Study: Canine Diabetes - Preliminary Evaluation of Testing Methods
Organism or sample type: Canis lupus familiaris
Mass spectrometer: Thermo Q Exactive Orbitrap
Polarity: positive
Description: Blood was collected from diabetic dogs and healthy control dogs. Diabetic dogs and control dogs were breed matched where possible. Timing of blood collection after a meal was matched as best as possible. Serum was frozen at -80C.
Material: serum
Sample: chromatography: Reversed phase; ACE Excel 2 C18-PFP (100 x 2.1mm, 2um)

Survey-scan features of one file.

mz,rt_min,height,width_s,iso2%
90.507,9.28,2.2e5,1,-
279.120,9.28,2.7e5,4,-
95.044,9.29,2.6e5,5,-
83.517,9.31,2.3e5,3,-
89.507,9.31,1.3e6,2,-
183.078,9.31,1.3e6,2,-
82.537,9.31,3.7e5,2,-
102.008,9.32,2.8e5,4,-
79.018,9.32,2.5e5,1,-
208.154,9.34,7.9e5,3,-
131.107,9.34,5.0e5,7,-
101.060,9.34,1.3e6,4,-
79.018,9.34,2.9e5,3,-
236.185,9.34,2.0e5,3,-
178.540,9.34,2.3e5,2,-
73.065,9.34,2.1e5,4,-
130.050,9.35,9.5e5,2,-
178.089,9.35,8.7e5,2,4
161.063,9.35,5.8e5,2,8
132.084,9.35,5.4e5,2,6
150.040,9.35,5.3e5,2,-
191.067,9.35,4.4e5,2,-
159.045,9.35,3.9e5,2,-
174.094,9.35,3.6e5,2,-
156.067,9.35,3.1e5,3,-
202.089,9.35,2.3e5,2,-
239.073,9.35,2.0e5,1,-
171.551,9.35,1.9e5,2,-
158.026,9.35,1.7e5,2,-
82.022,9.35,5.8e5,4,-
82.537,9.35,4.0e5,1,-
90.507,9.36,2.2e5,3,-
83.517,9.36,2.2e5,1,-
89.507,9.38,1.3e6,4,-
251.161,9.39,2.6e5,2,-
79.018,9.39,2.4e5,1,-
200.128,9.39,1.7e5,2,-
99.014,9.40,2.6e5,44,-
83.517,9.41,2.2e5,3,-
79.018,9.41,2.8e5,2,-
516.298,9.41,4.5e5,3,8
90.507,9.41,2.3e5,2,-
82.022,9.42,6.6e5,4,-
95.044,9.42,2.4e5,2,-
322.179,9.43,1.2e6,2,4
267.120,9.43,2.6e5,3,-
384.295,9.43,1.7e5,5,-
89.507,9.44,1.3e6,1,-
82.537,9.44,3.8e5,6,-
82.022,9.45,6.1e5,1,-
216.159,9.45,2.2e5,2,-
82.022,9.46,5.7e5,1,-
345.226,9.46,3.9e5,2,-
83.517,9.46,2.3e5,5,-
239.125,9.48,2.9e5,3,-
79.018,9.48,2.4e5,2,-
82.022,9.48,6.1e5,4,-
89.507,9.48,1.3e6,1,-
327.216,9.50,3.0e5,3,-
89.507,9.50,1.4e6,4,-
79.018,9.50,2.6e5,3,-
164.037,9.50,2.3e5,2,-
90.507,9.51,3.0e5,7,-
369.165,9.51,1.8e5,2,-
102.006,9.51,2.9e5,5,-
83.517,9.52,2.1e5,1,-
141.091,9.52,1.7e5,66,-
82.537,9.53,4.3e5,5,-
218.211,9.54,3.3e5,2,-
194.081,9.54,7.7e5,2,-
90.507,9.55,2.5e5,1,-
220.169,9.55,1.8e5,2,-
273.138,9.56,8.4e5,3,-
89.507,9.57,1.4e6,1,-
161.059,9.57,2.0e5,3,-
82.022,9.57,6.1e5,2,-
83.517,9.57,2.2e5,4,-
227.091,9.58,2.2e5,2,-
201.112,9.58,1.9e5,2,-
183.101,9.58,1.7e5,4,-
102.061,9.58,3.2e5,55,-
79.018,9.58,2.6e5,3,-
90.507,9.59,3.2e5,1,-
269.149,9.59,7.2e5,2,-
82.022,9.59,6.2e5,5,-
102.006,9.59,3.3e5,4,-
95.044,9.60,2.5e5,6,-
79.018,9.60,2.3e5,1,-
90.507,9.60,2.5e5,1,-
83.517,9.61,2.1e5,2,-
330.226,9.62,3.4e5,2,-
82.537,9.63,3.6e5,5,-
345.226,9.63,2.3e5,2,-
90.507,9.63,2.8e5,2,-
286.200,9.66,1.2e6,2,2
97.514,9.66,2.9e5,68,-
82.022,9.68,6.2e5,2,-
95.044,9.68,2.5e5,2,-
295.151,9.68,3.1e5,2,-
82.537,9.69,3.6e5,3,-
255.156,9.69,2.1e5,4,-
233.174,9.69,3.0e5,3,-
103.037,9.70,2.6e5,91,-
147.062,9.70,3.0e5,14,-
82.022,9.71,5.4e5,1,-
160.075,9.71,2.6e5,2,-
109.042,9.71,2.5e5,39,-
95.044,9.72,2.7e5,8,-
146.060,9.72,7.1e5,2,-
90.507,9.73,2.8e5,8,-
83.517,9.73,2.4e5,5,-
135.080,9.75,1.8e5,2,-
233.078,9.75,9.7e5,2,-
89.507,9.77,1.4e6,3,-
83.517,9.77,2.1e5,2,-
79.018,9.77,2.3e5,1,-
103.031,9.78,4.3e5,139,-
82.022,9.78,6.0e5,3,-
83.517,9.78,2.2e5,1,-
83.517,9.80,2.2e5,2,-
295.151,9.80,1.9e5,2,-
82.022,9.81,6.0e5,2,-
286.200,9.81,4.6e5,3,-
193.973,9.82,1.7e5,83,-
89.507,9.83,1.4e6,3,-
90.507,9.83,3.1e5,4,-
106.029,9.83,1.9e5,91,-
95.044,9.83,2.5e5,2,-
82.022,9.84,5.6e5,1,-
82.537,9.84,3.4e5,2,-
185.116,9.84,2.6e5,3,-
83.517,9.84,2.2e5,2,-
162.067,9.85,4.4e5,2,-
203.127,9.85,1.9e5,2,-
130.065,9.85,7.9e5,2,-
90.507,9.85,2.9e5,1,-
148.539,9.85,2.5e5,2,-
89.507,9.86,1.4e6,1,-
79.018,9.86,2.3e5,6,-
82.022,9.87,5.9e5,2,-
89.507,9.87,1.3e6,1,-
350.174,9.87,5.1e5,2,-
363.215,9.88,1.2e6,2,3
262.624,9.88,2.1e5,2,-
90.507,9.89,3.3e5,3,-
83.517,9.89,2.0e5,3,-
393.162,9.90,2.7e5,2,-
84.064,9.91,5.5e5,3,-
79.018,9.91,2.5e5,1,-
123.080,9.91,8.5e5,2,-
162.559,9.91,6.4e5,2,-
167.106,9.91,5.8e5,2,-
244.154,9.91,5.4e5,2,-
246.101,9.91,4.1e5,2,-
306.100,9.91,3.8e5,2,-
165.062,9.91,2.0e5,2,-
322.073,9.91,1.9e5,2,27
442.336,9.91,1.9e5,5,-
160.040,9.91,1.7e5,2,-
152.054,9.92,9.3e5,2,-
311.079,9.92,3.0e5,2,-
271.091,9.92,1.9e5,2,-
223.169,9.92,4.4e5,4,-
181.086,9.92,2.2e5,2,-
327.216,9.92,2.9e5,2,-
79.018,9.92,2.4e5,2,-
367.208,9.92,2.4e5,3,-
90.507,9.94,3.2e5,2,-
531.309,9.94,2.1e5,3,-
222.146,9.94,2.0e5,9,-
82.537,9.94,3.3e5,8,-
89.507,9.95,1.3e6,3,-
496.272,9.95,2.1e5,3,-
173.059,9.95,5.5e5,1,-
90.507,9.95,3.2e5,2,-
193.573,9.95,2.0e5,2,-
83.517,9.95,1.9e5,2,-
247.093,9.96,7.4e5,2,-
82.022,9.96,6.1e5,2,-
225.111,9.96,4.0e5,2,-
114.091,9.96,2.2e5,3,-
220.133,9.96,2.0e5,2,-
333.130,9.96,2.0e5,1,-
311.148,9.96,1.9e5,2,-
200.164,9.96,4.5e5,8,-
79.018,9.97,2.3e5,2,-
216.159,9.98,2.8e5,2,-
280.128,9.98,2.1e5,4,-
555.248,9.98,5.2e5,4,-
570.217,9.98,2.7e5,5,-
90.507,9.99,2.2e5,2,-
535.272,9.99,2.3e5,3,-
162.031,10.00,1.2e6,2,-
123.044,10.00,9.8e5,2,-
245.044,10.00,5.4e5,2,-
119.049,10.00,4.4e5,2,-
835.371,10.00,3.0e5,2,18
224.128,10.00,2.3e5,2,-
107.048,10.00,2.1e5,2,-
111.541,10.00,7.7e5,6,-
